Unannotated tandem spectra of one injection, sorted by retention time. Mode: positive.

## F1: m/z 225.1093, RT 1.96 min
159.961:95 178.999:69 179.033:82 184.961:79 197.047:71 202.967:74 207.101:95 209.154:108 214.075:95 225.109:999

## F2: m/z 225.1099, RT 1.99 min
137.095:65 140.025:86 144.095:80 159.962:102 165.087:86 167.101:114 190.962:65 212.134:96 214.984:83 225.111:999

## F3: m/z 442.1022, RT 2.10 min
139.036:698 173.020:471 198.095:330 225.105:556 232.124:283 291.083:999 292.092:443 300.075:339 319.042:292 347.046:415

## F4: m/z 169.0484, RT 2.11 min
95.046:43 107.082:43 109.024:57 109.060:102 111.039:76 126.026:119 141.051:405 151.076:63 160.050:55 169.046:999

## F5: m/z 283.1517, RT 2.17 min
89.056:185 133.083:293 203.054:85 209.097:94 221.016:88 223.098:97 241.047:97 243.058:97 265.175:82 283.149:999

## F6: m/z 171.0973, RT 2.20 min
93.070:52 111.073:54 125.091:42 127.084:54 132.002:39 142.046:76 147.047:130 149.127:96 160.073:91 171.098:999

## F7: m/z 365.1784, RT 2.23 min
176.113:60 185.083:156 193.043:58 205.098:54 217.122:89 278.071:52 341.018:52 347.167:260 363.163:109 365.180:999

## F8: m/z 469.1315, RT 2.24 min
169.086:108 173.115:86 233.081:92 241.142:162 296.075:101 323.053:89 337.108:95 407.140:143 457.560:92 469.138:999

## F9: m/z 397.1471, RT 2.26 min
176.031:60 209.076:49 241.084:52 255.047:50 288.682:62 334.098:62 337.106:112 371.076:52 377.120:65 397.147:999

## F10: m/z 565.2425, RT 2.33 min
167.069:55 231.102:38 249.117:66 251.125:999 252.129:132 303.088:74 337.107:217 338.125:42 365.140:53 385.167:57

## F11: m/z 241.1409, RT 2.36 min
126.051:168 127.056:92 181.113:53 197.126:102 202.992:47 206.062:47 217.009:90 220.068:51 223.108:159 241.140:999

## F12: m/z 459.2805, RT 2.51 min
89.055:452 105.028:162 133.084:999 175.100:114 177.112:299 221.134:99 265.160:176 329.108:132 415.254:154 459.287:687

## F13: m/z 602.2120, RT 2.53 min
249.111:999 250.115:167 251.124:102 267.121:254 267.151:45 329.106:47 495.142:50 521.186:165 521.687:62 602.214:496

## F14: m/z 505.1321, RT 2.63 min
133.043:61 181.050:135 209.150:60 211.170:52 251.161:52 265.104:137 265.141:55 267.150:146 308.158:52 505.134:999

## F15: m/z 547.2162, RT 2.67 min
233.077:41 282.092:23 291.099:36 307.150:23 337.104:261 338.109:84 439.150:25 544.713:42 545.194:82 547.216:999

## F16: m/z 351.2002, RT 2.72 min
80.049:236 89.055:326 133.083:253 144.075:689 166.088:302 177.108:281 310.090:999 311.087:188 349.149:179 349.186:290

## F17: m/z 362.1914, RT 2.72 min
133.084:30 150.068:28 163.074:78 174.070:28 181.083:44 310.107:33 313.090:28 359.680:67 360.182:65 362.193:999

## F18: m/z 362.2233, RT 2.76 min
89.055:999 124.077:437 133.082:575 137.058:221 146.092:208 163.074:355 177.109:575 243.075:216 327.161:203 351.137:177

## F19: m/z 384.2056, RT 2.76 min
163.069:36 183.098:26 188.104:26 196.102:26 223.096:34 267.118:30 356.171:27 381.700:34 382.197:79 384.205:999

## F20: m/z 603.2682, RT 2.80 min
209.080:22 227.058:38 245.067:71 263.078:144 291.119:66 337.104:28 415.164:999 416.169:221 417.171:78 433.174:45

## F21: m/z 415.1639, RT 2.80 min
89.054:363 133.084:639 144.074:267 177.111:292 188.101:251 221.137:233 245.068:449 263.080:999 413.205:396 415.164:795

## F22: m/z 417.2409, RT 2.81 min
89.055:919 133.083:871 144.075:822 166.090:999 177.111:594 188.101:480 210.116:480 245.071:260 263.079:352 415.162:349

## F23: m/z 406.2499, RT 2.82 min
89.055:442 102.065:247 111.067:170 124.077:172 133.083:999 146.089:228 155.096:125 177.112:322 265.166:141 267.088:245

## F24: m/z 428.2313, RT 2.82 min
89.054:26 133.085:16 144.076:25 232.131:18 233.070:18 417.735:21 425.213:18 425.724:46 426.221:48 428.231:999

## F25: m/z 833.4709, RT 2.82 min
81.028:51 181.048:61 499.201:69 659.060:51 743.747:54 748.068:47 764.179:44 818.974:44 831.226:185 833.466:999

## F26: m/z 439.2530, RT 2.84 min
89.055:999 133.083:968 144.074:296 166.087:327 177.109:457 188.102:382 199.124:170 210.116:270 232.125:328 437.253:242

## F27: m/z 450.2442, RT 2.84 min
89.052:29 133.084:16 155.091:16 210.110:20 211.115:17 219.127:19 447.236:51 447.730:67 448.231:43 450.245:999

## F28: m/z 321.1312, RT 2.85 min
151.076:68 155.106:79 181.047:451 259.133:94 283.085:92 284.011:62 303.137:68 305.137:68 319.152:133 321.131:999

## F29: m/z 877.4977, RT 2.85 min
177.091:75 351.142:55 353.240:77 549.161:223 550.158:67 681.241:55 763.323:64 843.814:72 875.629:59 877.498:999

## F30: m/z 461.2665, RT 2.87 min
89.056:425 133.082:415 134.089:162 144.075:216 151.035:149 166.087:999 177.112:358 188.100:345 210.115:149 233.082:206

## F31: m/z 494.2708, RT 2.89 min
151.037:111 166.090:25 185.080:67 188.101:32 295.084:28 313.095:38 483.280:35 491.263:123 491.765:53 494.271:999

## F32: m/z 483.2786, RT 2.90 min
89.055:736 133.081:999 144.076:410 155.100:274 166.089:870 177.111:449 188.103:671 232.125:542 276.153:252 481.277:244

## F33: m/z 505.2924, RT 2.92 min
89.056:302 133.082:662 177.114:269 188.099:326 232.133:263 267.053:302 295.050:999 296.053:203 313.059:755 459.136:223

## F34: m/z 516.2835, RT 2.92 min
135.111:40 144.073:42 145.048:38 188.102:39 191.138:41 209.153:83 211.168:104 505.291:37 513.781:44 516.283:999

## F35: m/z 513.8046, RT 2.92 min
133.083:249 144.074:243 166.087:277 209.154:515 211.169:427 233.077:999 283.027:546 300.991:719 305.134:275 512.251:396

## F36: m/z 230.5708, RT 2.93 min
105.029:999 149.056:240 160.989:99 163.026:204 178.999:208 181.036:145 197.010:335 207.053:174 215.023:414 225.063:134

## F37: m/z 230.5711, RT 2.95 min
105.029:999 149.058:233 150.060:92 160.988:124 163.026:188 179.000:212 197.009:363 207.051:192 215.022:436 225.063:122

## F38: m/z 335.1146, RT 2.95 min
105.029:59 197.008:24 207.053:30 215.022:25 230.070:999 231.071:40 232.061:21 267.053:43 285.064:62

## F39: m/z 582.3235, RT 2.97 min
89.055:32 133.082:28 177.110:22 232.130:22 571.335:40 571.835:23 579.317:60 579.840:73 580.342:60 582.323:999

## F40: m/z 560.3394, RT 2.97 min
89.055:384 133.083:999 168.105:263 177.110:649 199.126:243 221.138:266 243.150:278 337.105:395 351.175:265 557.292:217

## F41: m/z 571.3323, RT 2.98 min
89.054:888 133.081:706 144.075:235 166.088:617 177.107:493 188.101:504 210.116:664 221.138:360 254.141:275 365.139:999

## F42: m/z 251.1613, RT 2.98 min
105.063:71 109.097:91 111.035:132 111.076:78 117.067:95 119.089:108 135.035:101 229.073:101 247.087:91 251.159:999

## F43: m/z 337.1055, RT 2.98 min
105.028:11 143.110:8 181.051:10 189.050:9 221.073:10 249.041:13 258.067:10 320.159:10 335.186:153 337.105:999

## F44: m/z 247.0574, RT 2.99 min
149.058:127 158.038:56 168.045:64 170.064:45 183.013:54 204.095:51 215.031:45 218.102:51 226.105:54 247.055:999

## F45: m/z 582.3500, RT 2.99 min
89.055:437 124.082:103 133.083:999 155.097:186 177.109:469 199.125:119 221.137:277 337.102:115 579.306:127 580.355:145

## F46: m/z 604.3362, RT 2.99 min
89.053:26 133.082:57 166.087:70 177.112:20 335.173:21 365.133:21 601.324:87 601.843:69 602.353:78 604.336:999

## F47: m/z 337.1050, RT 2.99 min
86.046:10 130.997:9 201.095:9 249.031:10 253.104:13 257.096:12 275.162:9 278.107:9 335.183:262 337.105:999

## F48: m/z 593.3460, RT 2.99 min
89.056:394 133.083:999 144.075:488 166.088:519 177.110:562 188.103:312 210.113:349 232.131:378 277.103:270 337.105:423

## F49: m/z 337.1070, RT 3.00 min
181.050:6 193.092:6 221.075:5 243.156:7 245.080:6 267.058:9 300.988:6 326.682:5 335.184:177 337.105:999

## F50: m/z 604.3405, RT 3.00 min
89.054:234 124.077:74 133.082:284 155.096:86 177.111:230 199.124:165 221.139:140 265.161:80 601.324:74 604.335:999

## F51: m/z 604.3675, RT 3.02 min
80.049:178 89.054:366 133.081:999 177.109:696 199.122:227 277.103:926 291.155:164 317.116:164 337.099:186 365.128:216

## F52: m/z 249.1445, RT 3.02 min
84.076:98 123.121:67 129.048:124 143.005:85 150.129:62 192.995:62 193.125:67 197.007:54 232.081:57 249.145:999

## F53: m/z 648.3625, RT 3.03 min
89.055:66 102.062:62 133.080:75 221.136:110 243.147:64 337.105:856 338.108:96 365.148:49 645.357:96 648.361:999

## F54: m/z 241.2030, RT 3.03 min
101.056:43 123.114:158 129.057:40 135.077:46 137.104:48 187.078:69 201.083:48 218.166:76 225.148:54 241.201:999

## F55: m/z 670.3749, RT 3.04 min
133.081:51 177.087:33 179.106:52 367.172:42 372.887:38 659.383:36 667.373:59 667.893:163 668.391:45 670.375:999

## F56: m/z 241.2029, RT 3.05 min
81.065:166 95.079:67 121.097:73 123.109:137 140.069:65 140.138:96 153.090:83 166.092:67 205.123:71 241.206:999

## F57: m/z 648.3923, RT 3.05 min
89.053:48 133.082:109 149.055:43 155.099:46 166.088:53 177.108:104 243.156:42 309.139:50 337.103:999 338.109:300

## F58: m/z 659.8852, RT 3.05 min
89.055:158 107.043:139 133.082:238 137.094:141 144.073:189 181.047:999 221.136:158 281.157:219 325.089:145 343.105:322

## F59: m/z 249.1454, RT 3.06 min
83.082:21 109.989:20 127.088:17 129.049:37 149.093:17 149.117:18 157.014:22 229.983:19 246.106:22 249.146:999

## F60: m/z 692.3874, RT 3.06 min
133.083:196 177.112:156 221.141:62 225.168:71 332.201:85 351.210:65 682.413:87 689.911:192 690.391:88 692.391:999

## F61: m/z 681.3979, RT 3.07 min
89.055:175 117.089:141 133.085:236 166.087:245 221.133:170 337.110:761 338.106:365 365.138:999 366.146:433 601.256:156

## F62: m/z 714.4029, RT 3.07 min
81.028:92 133.082:112 167.105:97 184.116:90 188.103:119 533.672:90 644.388:94 711.911:162 712.419:236 714.403:999

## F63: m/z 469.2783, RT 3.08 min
89.054:279 124.077:211 133.082:243 144.074:226 177.112:279 188.099:175 199.131:166 233.080:166 467.259:999 469.274:288

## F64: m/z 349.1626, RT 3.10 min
133.082:35 137.056:36 194.128:31 212.020:36 221.030:31 249.106:46 251.124:52 286.037:38 294.220:34 349.163:999

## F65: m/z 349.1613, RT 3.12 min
99.041:51 111.080:50 193.068:55 276.145:65 293.214:58 328.851:51 333.207:79 347.155:99 347.182:174 349.165:999

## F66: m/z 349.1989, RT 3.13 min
133.102:45 149.055:45 169.080:30 171.053:31 193.116:29 331.204:45 333.197:52 347.146:45 347.178:103 349.200:999

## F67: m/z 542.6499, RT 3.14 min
89.052:235 144.075:340 166.103:111 177.109:176 188.104:108 210.117:111 233.078:343 337.105:999 539.348:108 540.963:136

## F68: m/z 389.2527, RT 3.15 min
145.103:39 177.053:50 221.082:46 233.080:36 249.096:51 299.118:39 317.157:30 387.231:31 387.291:30 389.252:999

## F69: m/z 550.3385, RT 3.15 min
89.056:50 133.082:96 188.101:54 210.117:54 233.079:128 337.103:999 338.110:228 339.112:62 547.288:49 548.267:46

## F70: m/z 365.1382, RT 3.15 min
117.090:28 151.032:32 167.104:29 249.111:50 307.120:29 307.157:31 363.138:37 363.178:145 363.209:56 365.136:999

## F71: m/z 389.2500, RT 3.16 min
99.075:36 149.057:26 277.120:31 282.088:24 316.053:24 337.108:28 369.287:24 387.185:87 387.235:24 389.251:999

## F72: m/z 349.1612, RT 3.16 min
151.088:22 153.093:24 163.006:22 235.137:21 291.161:22 310.239:22 347.153:25 347.182:33 347.283:22 349.162:999

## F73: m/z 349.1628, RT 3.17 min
107.045:19 149.058:20 165.086:15 277.108:14 287.165:17 293.208:17 304.089:14 347.116:31 347.176:36 349.162:999

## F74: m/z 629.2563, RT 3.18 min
124.082:140 134.072:120 297.186:142 311.189:148 337.102:154 351.221:142 365.114:114 574.921:114 627.197:134 629.247:999

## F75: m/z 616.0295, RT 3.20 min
263.160:435 267.156:407 305.127:379 337.109:999 415.973:379 475.991:731 506.917:389 539.997:509 560.809:389 576.759:398

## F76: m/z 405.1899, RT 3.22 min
105.029:54 196.074:41 213.120:48 217.107:53 227.135:45 234.092:46 243.114:57 387.201:163 403.183:58 405.188:999

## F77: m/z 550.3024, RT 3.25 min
133.083:59 144.079:61 233.079:112 234.078:69 337.104:999 338.112:349 339.112:51 464.695:52 547.249:55 550.305:93

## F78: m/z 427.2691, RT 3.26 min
165.132:55 197.011:110 219.057:62 351.196:58 371.122:57 385.260:63 425.205:110 425.239:132 425.286:58 427.270:999

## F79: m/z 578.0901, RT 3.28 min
177.113:200 233.079:246 249.150:178 261.105:194 267.154:243 337.102:526 338.108:203 365.137:999 365.196:206 366.135:504

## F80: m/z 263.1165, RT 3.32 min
154.995:29 160.050:35 161.062:29 200.097:37 224.043:29 231.076:29 245.154:29 251.120:40 261.110:999 263.116:305

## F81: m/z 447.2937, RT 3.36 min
149.060:28 261.110:68 262.113:30 268.128:42 292.119:36 293.130:26 329.144:43 369.144:26 445.277:64 447.295:999

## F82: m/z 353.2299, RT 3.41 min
198.105:44 215.015:47 245.118:35 279.164:37 286.159:36 321.143:36 325.138:55 351.181:93 351.211:138 353.229:999

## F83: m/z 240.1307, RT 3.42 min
105.029:236 117.087:108 123.041:24 163.073:999 164.077:74

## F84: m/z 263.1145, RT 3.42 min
139.071:26 261.109:999 263.114:241

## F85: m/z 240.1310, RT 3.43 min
105.029:220 117.087:131 163.073:999 164.077:80

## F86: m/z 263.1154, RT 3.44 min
261.109:999 263.116:286

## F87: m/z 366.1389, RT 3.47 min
121.036:119 141.051:141 181.137:155 244.088:155 247.142:248 256.135:133 279.116:141 342.175:133 349.189:128 366.137:999

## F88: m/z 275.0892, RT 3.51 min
160.052:62 171.035:137 179.107:70 198.934:78 203.110:67 204.053:65 215.073:70 228.142:72 233.147:78 275.088:999

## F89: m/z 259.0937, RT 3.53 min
258.102:6 259.041:5 259.094:999

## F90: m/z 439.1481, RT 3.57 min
149.084:142 175.113:125 233.078:275 295.160:140 317.129:275 377.157:572 415.263:104 437.180:468 437.260:236 439.149:999

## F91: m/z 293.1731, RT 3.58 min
93.067:430 123.040:999 151.076:353 151.107:346 177.089:784 183.099:500 235.130:853 249.182:338 275.198:515 287.109:430

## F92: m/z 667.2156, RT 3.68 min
337.104:495 338.107:109 353.100:999 354.102:266 355.103:41 664.348:21

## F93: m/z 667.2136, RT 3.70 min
125.056:36 337.103:390 338.109:137 353.100:999 354.101:181 355.110:47 609.244:40 664.401:45 665.327:84 665.386:56

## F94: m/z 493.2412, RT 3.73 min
123.073:175 149.056:120 153.091:139 183.100:110 283.031:107 305.139:110 334.158:94 491.308:259 491.341:162 493.241:999

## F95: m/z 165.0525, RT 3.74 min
84.939:44 121.002:44 121.025:176 122.032:44 147.037:62 165.054:999

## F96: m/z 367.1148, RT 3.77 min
123.035:55 135.041:45 147.113:42 237.145:82 244.144:52 356.220:48 365.136:774 365.183:123 365.230:55 367.115:999

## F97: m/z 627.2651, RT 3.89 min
227.127:149 337.103:114 457.181:112 565.223:167 623.046:125 624.034:999 625.031:132 625.250:334 625.325:290 627.273:516

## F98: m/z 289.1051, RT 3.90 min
105.026:62 113.059:51 125.126:51 159.079:51 202.075:51 215.094:81 219.055:73 232.138:53 237.895:51 289.103:999

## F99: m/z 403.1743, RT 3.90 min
149.067:79 238.099:95 265.018:69 281.982:57 319.199:55 351.160:63 367.175:71 369.695:83 401.219:176 403.173:999

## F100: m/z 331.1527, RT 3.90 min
125.024:92 149.057:769 161.132:108 189.114:85 240.118:90 277.218:248 285.180:87 312.177:85 329.227:999 331.151:333

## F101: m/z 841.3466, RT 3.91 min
167.083:19 541.250:16 601.263:14 721.307:34 763.356:14 781.325:172 781.418:16 782.319:35 783.317:15 841.345:999

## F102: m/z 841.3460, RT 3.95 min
340.197:24 481.215:17 601.258:24 662.300:19 721.307:64 722.311:23 781.328:132 782.324:58 783.331:21 841.346:999

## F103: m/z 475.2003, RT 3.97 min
117.086:137 149.020:282 149.059:210 163.072:807 193.087:166 257.100:142 275.125:272 415.184:166 473.251:365 475.207:999

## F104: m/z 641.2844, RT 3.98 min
133.089:137 227.059:118 227.127:130 257.155:87 337.104:83 453.180:184 469.236:87 481.193:79 639.371:135 641.286:999

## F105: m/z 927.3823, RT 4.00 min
268.262:20 509.207:20 627.285:23 687.297:31 688.312:27 747.302:25 807.334:34 867.362:136 868.362:64 927.381:999

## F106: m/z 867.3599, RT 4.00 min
169.101:26 305.188:27 366.214:30 438.194:30 507.243:38 652.905:38 748.318:41 807.337:127 808.343:35 867.360:999

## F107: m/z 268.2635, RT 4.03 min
152.106:19 185.079:21 195.099:20 211.194:19 211.948:24 236.087:28 237.056:25 249.145:24 254.109:25 268.263:999

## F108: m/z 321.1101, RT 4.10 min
151.071:49 151.147:55 163.111:55 215.131:65 300.166:55 301.212:59 303.190:63 318.176:55 319.189:65 321.112:999

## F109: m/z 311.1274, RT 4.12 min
119.081:64 141.122:92 142.937:239 155.103:62 249.222:148 275.192:72 277.218:109 293.211:131 309.212:85 311.126:999

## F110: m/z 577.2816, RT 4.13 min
221.117:92 261.110:97 262.116:97 311.127:999 312.128:124 332.194:60 337.108:155 338.102:90 365.134:166 575.310:158

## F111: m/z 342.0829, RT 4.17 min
105.029:778 106.031:64 149.057:999 163.073:90 239.000:230 265.017:144 283.026:828 284.028:94 340.109:93 342.084:193

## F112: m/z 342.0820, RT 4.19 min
105.029:999 149.058:825 163.071:149 238.998:154 265.015:144 281.030:94 283.026:881 285.028:135 340.118:90 342.082:147

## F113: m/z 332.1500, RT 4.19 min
105.030:64 149.057:999 150.060:92 215.022:24

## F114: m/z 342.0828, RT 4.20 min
105.029:737 149.057:999 163.075:351 238.999:177 265.017:100 267.014:87 283.026:713 284.021:86 285.030:102 340.110:116

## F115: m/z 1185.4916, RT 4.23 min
645.297:10 825.362:12 1005.439:20 1006.431:13 1065.448:20 1066.461:25 1125.477:39 1126.475:32 1127.474:14 1185.492:999

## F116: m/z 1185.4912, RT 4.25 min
461.261:11 945.413:9 1005.436:13 1065.439:33 1066.453:26 1125.473:60 1126.488:28 1181.541:16 1183.534:10 1185.490:999

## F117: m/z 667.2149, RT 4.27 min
233.077:31 335.222:26 337.104:999 338.109:252 339.248:23 353.097:113

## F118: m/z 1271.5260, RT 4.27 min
1031.442:30 1091.466:17 1151.493:38 1152.484:19 1153.502:15 1211.513:82 1212.512:51 1213.522:30 1267.565:13 1271.526:999

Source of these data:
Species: Homo sapiens
Mass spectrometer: maXis
Study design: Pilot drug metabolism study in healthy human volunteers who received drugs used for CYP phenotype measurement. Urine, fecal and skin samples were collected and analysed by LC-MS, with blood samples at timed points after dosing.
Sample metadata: clinical group: healthy; material: skin
Dataset: DrugMetabolism
Accession: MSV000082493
